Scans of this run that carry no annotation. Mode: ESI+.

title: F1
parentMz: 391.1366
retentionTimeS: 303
peak_list:
  151.0687: 137
  185.9362: 147
  253.0699: 1000
  254.0773: 230
  308.0542: 157
  348.8471: 137
  349.1303: 167
  350.1475: 191
  389.1241: 265
  391.1400: 726

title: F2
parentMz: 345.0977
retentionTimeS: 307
peak_list:
  150.0680: 58
  192.9396: 60
  198.0138: 66
  263.0952: 66
  297.0461: 87
  312.0479: 70
  315.0510: 296
  316.0508: 58
  330.0751: 124
  345.0945: 1000

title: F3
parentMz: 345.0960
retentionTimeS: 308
peak_list:
  163.0748: 94
  181.9326: 42
  184.0557: 66
  284.0600: 54
  297.0418: 87
  305.8541: 47
  315.0587: 47
  329.0641: 94
  330.0690: 113
  345.0952: 1000

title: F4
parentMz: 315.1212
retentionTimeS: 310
peak_list:
  84.9608: 91
  105.0330: 273
  149.0609: 1000
  150.0636: 307
  177.9284: 102
  179.9158: 99
  202.0177: 102
  207.0227: 148
  260.0152: 174
  272.9420: 95

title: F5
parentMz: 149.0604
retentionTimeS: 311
peak_list:
  90.9773: 156
  105.0325: 131
  130.0110: 82
  131.9289: 70
  132.0046: 209
  149.0570: 1000

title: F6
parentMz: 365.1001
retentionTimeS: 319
peak_list:
  140.9218: 125
  233.8671: 138
  261.9591: 103
  294.1194: 98
  331.1116: 89
  335.0585: 89
  347.0907: 89
  362.9665: 156
  363.1019: 116
  365.1035: 1000

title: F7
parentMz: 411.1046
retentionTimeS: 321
peak_list:
  220.9423: 116
  269.0069: 116
  270.8829: 130
  299.0909: 143
  324.0043: 138
  359.2653: 121
  360.0792: 103
  389.2190: 107
  409.1553: 259
  411.1033: 1000

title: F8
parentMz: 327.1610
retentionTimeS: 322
peak_list:
  105.0338: 252
  154.0744: 118
  211.0745: 112
  229.0472: 131
  241.0526: 197
  259.1046: 112
  269.1143: 115
  271.0968: 400
  297.1112: 129
  327.1584: 1000

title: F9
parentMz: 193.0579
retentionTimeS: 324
peak_list:
  114.9761: 212
  138.0350: 204
  151.9444: 197
  157.0681: 219
  161.0221: 212
  170.0420: 1000
  179.0482: 606
  182.0453: 168
  191.0649: 299
  193.0571: 277

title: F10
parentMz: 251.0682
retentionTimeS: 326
peak_list:
  110.0689: 72
  151.1092: 76
  173.9479: 55
  223.8834: 64
  228.8809: 105
  241.7793: 115
  247.0691: 79
  251.0663: 1000

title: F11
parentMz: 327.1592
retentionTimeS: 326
peak_list:
  167.0855: 140
  174.9580: 136
  225.0822: 140
  239.0680: 397
  241.0523: 237
  259.0987: 171
  271.0944: 416
  285.1101: 140
  297.1091: 354
  327.1544: 1000

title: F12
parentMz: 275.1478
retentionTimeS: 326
peak_list:
  129.0022: 119
  183.0847: 119
  213.0506: 139
  229.0840: 1000
  230.0856: 139
  230.2550: 139
  235.0857: 98
  235.1295: 103
  250.9402: 206
  256.0705: 124

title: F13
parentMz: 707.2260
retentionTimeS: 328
peak_list:
  251.0680: 1000
  252.0733: 116
  266.0705: 100
  269.0781: 305
  270.0794: 51
  371.1055: 109
  476.1386: 201
  477.1454: 50
  479.1463: 318
  480.1477: 73

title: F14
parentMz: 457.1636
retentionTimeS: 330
peak_list:
  150.0539: 111
  175.0399: 146
  229.0872: 1000
  230.0883: 213
  258.8611: 133
  407.7822: 133
  425.1048: 121
  432.8601: 111
  440.1071: 149
  455.1345: 755

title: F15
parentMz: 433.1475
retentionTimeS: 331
peak_list:
  289.0765: 41
  317.0819: 46
  345.0540: 59
  346.0582: 43
  359.0787: 35
  388.0778: 48
  403.1042: 404
  404.1085: 107
  418.1167: 43
  433.1503: 1000

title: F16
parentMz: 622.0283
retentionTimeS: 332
peak_list:
  225.9274: 85
  243.9405: 82
  250.8893: 95
  368.1583: 105
  393.9898: 69
  477.9895: 77
  550.8915: 72
  558.0173: 77
  559.9703: 67
  622.0339: 1000

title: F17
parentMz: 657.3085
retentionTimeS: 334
peak_list:
  187.0954: 93
  227.0877: 76
  245.1353: 44
  256.0083: 25
  373.1824: 25
  413.1155: 30
  413.1789: 104
  414.1860: 35
  453.2030: 57
  657.3128: 1000

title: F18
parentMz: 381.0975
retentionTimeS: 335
peak_list:
  150.9726: 55
  176.9769: 53
  215.0397: 55
  216.0323: 41
  217.0477: 53
  226.0624: 34
  284.9396: 36
  313.1388: 130
  335.0906: 41
  381.0935: 1000

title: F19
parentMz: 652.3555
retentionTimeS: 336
peak_list:
  169.0893: 221
  187.0992: 388
  227.0910: 201
  245.1389: 1000
  337.1058: 485
  373.1819: 241
  413.1832: 438
  617.3067: 365
  618.3124: 281
  652.3572: 411

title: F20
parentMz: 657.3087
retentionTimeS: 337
peak_list:
  227.0906: 46
  245.1381: 32
  337.1086: 41
  339.9821: 82
  413.1815: 174
  414.1798: 32
  453.2136: 61
  454.2097: 23
  599.2646: 31
  657.3105: 1000

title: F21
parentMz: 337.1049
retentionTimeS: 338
peak_list:
  160.0381: 114
  168.0903: 65
  173.0643: 46
  187.0950: 49
  215.0729: 41
  232.9310: 53
  245.1541: 60
  285.9851: 53
  319.2958: 48
  337.1075: 1000

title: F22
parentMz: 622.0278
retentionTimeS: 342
peak_list:
  133.0929: 61
  166.9101: 63
  309.9492: 65
  365.0504: 65
  381.0633: 61
  395.1201: 109
  396.1079: 88
  477.9821: 76
  546.5568: 71
  622.0306: 1000

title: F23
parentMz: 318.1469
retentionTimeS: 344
peak_list:
  149.0082: 93
  179.0129: 76
  225.0101: 87
  258.1554: 63
  263.2008: 71
  274.9051: 60
  288.9148: 60
  304.0785: 85
  307.0162: 63
  318.1446: 1000

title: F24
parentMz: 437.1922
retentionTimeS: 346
peak_list:
  120.0841: 94
  215.0723: 111
  233.9214: 127
  314.8799: 86
  316.9007: 131
  336.8778: 143
  350.9344: 90
  370.9932: 94
  379.0524: 107
  437.1952: 1000

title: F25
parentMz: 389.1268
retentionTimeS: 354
peak_list:
  221.8489: 63
  316.0655: 86
  331.0855: 218
  342.6517: 63
  343.0816: 67
  356.0874: 146
  359.0778: 118
  373.0947: 62
  374.1051: 106
  389.1244: 1000

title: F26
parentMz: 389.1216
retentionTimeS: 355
peak_list:
  245.0747: 93
  298.0504: 84
  306.9209: 81
  326.0771: 84
  327.8432: 84
  331.0744: 112
  335.1003: 93
  359.0745: 87
  373.7762: 97
  389.1228: 1000

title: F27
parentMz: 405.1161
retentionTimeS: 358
peak_list:
  97.0250: 64
  317.0352: 110
  347.0782: 96
  357.0580: 127
  361.1057: 64
  372.0435: 70
  375.0646: 151
  376.0804: 74
  387.1941: 117
  405.1194: 1000

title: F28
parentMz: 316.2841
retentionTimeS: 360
peak_list:
  95.0869: 90
  105.0298: 78
  149.0608: 1000
  264.0419: 93
  286.0694: 282
  293.9027: 116
  298.2780: 145
  300.9886: 90
  303.0653: 110
  316.2813: 802

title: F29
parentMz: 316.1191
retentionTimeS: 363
peak_list:
  93.0552: 93
  149.0592: 952
  150.0625: 80
  158.0648: 102
  225.2181: 96
  236.9819: 89
  286.0735: 403
  292.0434: 96
  301.1003: 128
  316.1158: 1000

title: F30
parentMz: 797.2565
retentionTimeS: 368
peak_list:
  281.0320: 20
  281.0786: 1000
  282.0864: 143
  299.0889: 254
  300.0977: 38
  322.1150: 36
  539.1688: 191
  540.1740: 95
  735.4374: 21

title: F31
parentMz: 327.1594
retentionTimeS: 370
peak_list:
  173.0622: 104
  188.1267: 88
  213.0573: 166
  231.0677: 117
  239.0751: 109
  255.0566: 107
  270.0754: 811
  271.0794: 260
  285.1096: 91
  327.1619: 1000

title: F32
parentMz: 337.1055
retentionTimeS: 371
peak_list:
  99.9881: 79
  185.1301: 57
  202.0326: 44
  276.9451: 69
  278.9000: 42
  301.1678: 64
  305.9886: 52
  320.1138: 64
  335.2149: 57
  337.1026: 1000

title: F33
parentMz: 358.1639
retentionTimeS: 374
peak_list:
  130.9949: 56
  156.0377: 316
  165.0453: 56
  177.0058: 56
  191.0493: 60
  228.0590: 133
  277.1328: 87
  288.9216: 72
  311.0598: 71
  358.1628: 1000

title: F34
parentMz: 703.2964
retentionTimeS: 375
peak_list:
  497.1777: 121
  556.2066: 60
  657.2534: 93
  658.2672: 107
  659.2638: 84
  685.2836: 49
  699.3563: 158
  700.3609: 415
  701.3626: 121
  703.2990: 1000

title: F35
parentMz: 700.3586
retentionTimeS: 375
peak_list:
  497.1814: 222
  498.1885: 95
  537.3011: 337
  538.3102: 93
  556.1924: 111
  657.2547: 175
  658.2626: 260
  659.2635: 188
  685.2958: 109
  700.3604: 1000

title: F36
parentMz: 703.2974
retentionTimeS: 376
peak_list:
  497.1775: 71
  498.1909: 62
  556.1921: 54
  657.2557: 100
  658.2562: 137
  659.2613: 49
  699.3514: 43
  700.3574: 245
  701.3625: 43
  703.2971: 1000

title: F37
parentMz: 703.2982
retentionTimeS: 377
peak_list:
  497.1763: 64
  498.1878: 54
  556.1951: 49
  557.2025: 51
  657.2563: 102
  658.2617: 72
  660.2635: 78
  699.3548: 66
  700.3539: 76
  703.2992: 1000

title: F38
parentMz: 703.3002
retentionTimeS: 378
peak_list:
  489.1204: 93
  497.1747: 145
  558.2098: 85
  573.2343: 117
  599.2438: 97
  657.2628: 145
  658.2739: 162
  659.2675: 112
  685.1664: 110
  703.3032: 1000

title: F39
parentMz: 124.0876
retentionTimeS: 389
peak_list:
  107.0630: 112
  124.0882: 1000

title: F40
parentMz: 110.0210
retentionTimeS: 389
peak_list:
  87.0047: 599
  95.0296: 119
  96.0091: 1000
  97.0096: 141
  99.0096: 137
  108.0776: 75

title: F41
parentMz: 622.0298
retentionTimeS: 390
peak_list:
  188.9801: 54
  246.9188: 87
  285.9490: 54
  291.9398: 66
  393.9804: 87
  477.9946: 64
  540.0059: 95
  577.9351: 56
  583.0029: 64
  622.0284: 1000

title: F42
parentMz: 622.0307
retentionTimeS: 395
peak_list:
  283.0250: 125
  290.9359: 63
  291.9396: 71
  351.1905: 90
  351.9610: 104
  365.1343: 65
  371.9659: 83
  482.8582: 65
  558.0149: 92
  622.0336: 1000

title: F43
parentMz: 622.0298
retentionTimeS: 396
peak_list:
  220.9395: 87
  254.9248: 107
  331.9542: 139
  398.0651: 84
  455.9891: 136
  457.9953: 107
  558.0302: 94
  589.1050: 87
  619.2748: 198
  622.0298: 1000

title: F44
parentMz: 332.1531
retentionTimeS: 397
peak_list:
  80.9490: 91
  105.0338: 222
  123.0797: 152
  149.0623: 1000
  194.9219: 111
  196.8564: 99
  203.1765: 123
  251.1712: 95
  279.9198: 111
  290.9193: 95

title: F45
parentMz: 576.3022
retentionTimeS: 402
peak_list:
  169.0863: 310
  355.1375: 99
  368.1816: 129
  373.1866: 228
  557.2770: 142
  559.2702: 858
  559.3193: 102
  560.2802: 287
  561.2836: 185
  576.3068: 1000

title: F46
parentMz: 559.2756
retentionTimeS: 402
peak_list:
  169.0859: 135
  170.0918: 105
  187.0960: 539
  351.1102: 120
  373.1838: 177
  413.2706: 141
  450.9018: 135
  485.3325: 93
  557.2651: 207
  559.2702: 1000

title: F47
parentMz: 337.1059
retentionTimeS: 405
peak_list:
  121.0539: 29
  123.0279: 47
  136.9321: 39
  163.1110: 53
  246.2056: 51
  268.9671: 35
  297.0129: 29
  335.0774: 32
  335.1262: 731
  337.1057: 1000

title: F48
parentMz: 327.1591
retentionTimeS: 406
peak_list:
  175.0406: 96
  183.0855: 120
  187.0698: 111
  229.0501: 182
  239.0740: 185
  241.0542: 250
  243.0632: 151
  271.0956: 157
  297.1060: 228
  327.1544: 1000

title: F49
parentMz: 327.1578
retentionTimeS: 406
peak_list:
  101.0696: 120
  197.0898: 120
  199.0359: 159
  211.0758: 112
  239.0697: 391
  256.9669: 159
  271.0936: 229
  285.1118: 326
  297.1075: 178
  327.1616: 1000

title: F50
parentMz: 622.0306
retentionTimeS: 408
peak_list:
  228.9092: 123
  269.9407: 117
  313.1453: 423
  371.9792: 93
  456.8455: 102
  556.0259: 114
  583.3627: 105
  603.4593: 99
  619.3058: 99
  622.0316: 1000

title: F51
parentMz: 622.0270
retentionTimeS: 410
peak_list:
  281.9102: 101
  289.9475: 198
  299.1541: 116
  337.1072: 146
  365.1390: 131
  461.2131: 123
  475.9904: 142
  540.0094: 172
  561.2864: 138
  622.0336: 1000

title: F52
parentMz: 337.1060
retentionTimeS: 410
peak_list:
  124.0905: 24
  128.1565: 23
  132.9796: 23
  176.0374: 38
  217.0716: 23
  280.0980: 23
  309.1590: 25
  335.1258: 63
  335.2758: 20
  337.1034: 1000

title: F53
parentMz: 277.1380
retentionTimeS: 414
peak_list:
  131.0025: 94
  156.0322: 170
  165.0394: 103
  193.1820: 147
  203.0056: 143
  221.1391: 94
  226.0411: 188
  230.9551: 94
  259.1277: 121
  277.1371: 1000

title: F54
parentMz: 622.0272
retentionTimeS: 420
peak_list:
  123.0966: 70
  267.9422: 79
  289.9438: 86
  333.9519: 72
  365.1361: 82
  475.1855: 82
  540.0003: 142
  565.0573: 61
  614.8492: 130
  622.0265: 1000

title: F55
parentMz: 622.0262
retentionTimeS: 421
peak_list:
  173.0788: 76
  224.9366: 78
  285.1447: 95
  369.1338: 76
  379.0533: 105
  393.9732: 86
  477.9926: 119
  558.0259: 86
  581.0996: 100
  622.0280: 1000

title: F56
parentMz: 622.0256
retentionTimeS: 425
peak_list:
  145.0999: 89
  213.0914: 89
  292.9252: 86
  307.1577: 83
  309.1185: 106
  331.9504: 106
  413.9809: 126
  454.8492: 83
  540.0040: 178
  622.0303: 1000

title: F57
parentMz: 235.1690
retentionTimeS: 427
peak_list:
  121.1034: 121
  137.0567: 131
  148.0909: 85
  149.0007: 46
  151.0745: 117
  155.9730: 67
  162.1168: 135
  181.0132: 128
  203.9410: 67
  235.1727: 1000

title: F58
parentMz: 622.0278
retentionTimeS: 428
peak_list:
  228.9023: 86
  367.0534: 99
  369.7713: 94
  455.9851: 94
  488.1206: 86
  503.0107: 88
  540.0143: 86
  558.0126: 152
  601.8503: 107
  622.0284: 1000

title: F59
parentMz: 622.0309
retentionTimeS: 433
peak_list:
  190.9332: 74
  254.9289: 79
  351.9579: 100
  412.9499: 72
  436.8144: 90
  477.9928: 113
  498.2496: 74
  503.8287: 77
  591.2152: 79
  622.0297: 1000

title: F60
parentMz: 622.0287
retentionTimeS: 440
peak_list:
  205.9834: 73
  256.9673: 98
  331.9501: 98
  351.9681: 80
  352.9448: 103
  376.6502: 78
  455.9992: 80
  501.7608: 75
  563.5118: 75
  622.0319: 1000

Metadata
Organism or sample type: Citrus sinensis
Mass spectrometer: maXis 4G
Study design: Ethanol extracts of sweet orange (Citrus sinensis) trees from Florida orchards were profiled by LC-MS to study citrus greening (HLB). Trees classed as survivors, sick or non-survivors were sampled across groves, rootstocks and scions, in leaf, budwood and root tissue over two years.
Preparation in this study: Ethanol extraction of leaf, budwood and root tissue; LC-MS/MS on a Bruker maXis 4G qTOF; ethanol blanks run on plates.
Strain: Valencia scion
Health: Sick
Extract: ethanol
Setting: orchard grove
Genotype: rootstock Swingle
Disease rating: 4
Material: Leaf
Data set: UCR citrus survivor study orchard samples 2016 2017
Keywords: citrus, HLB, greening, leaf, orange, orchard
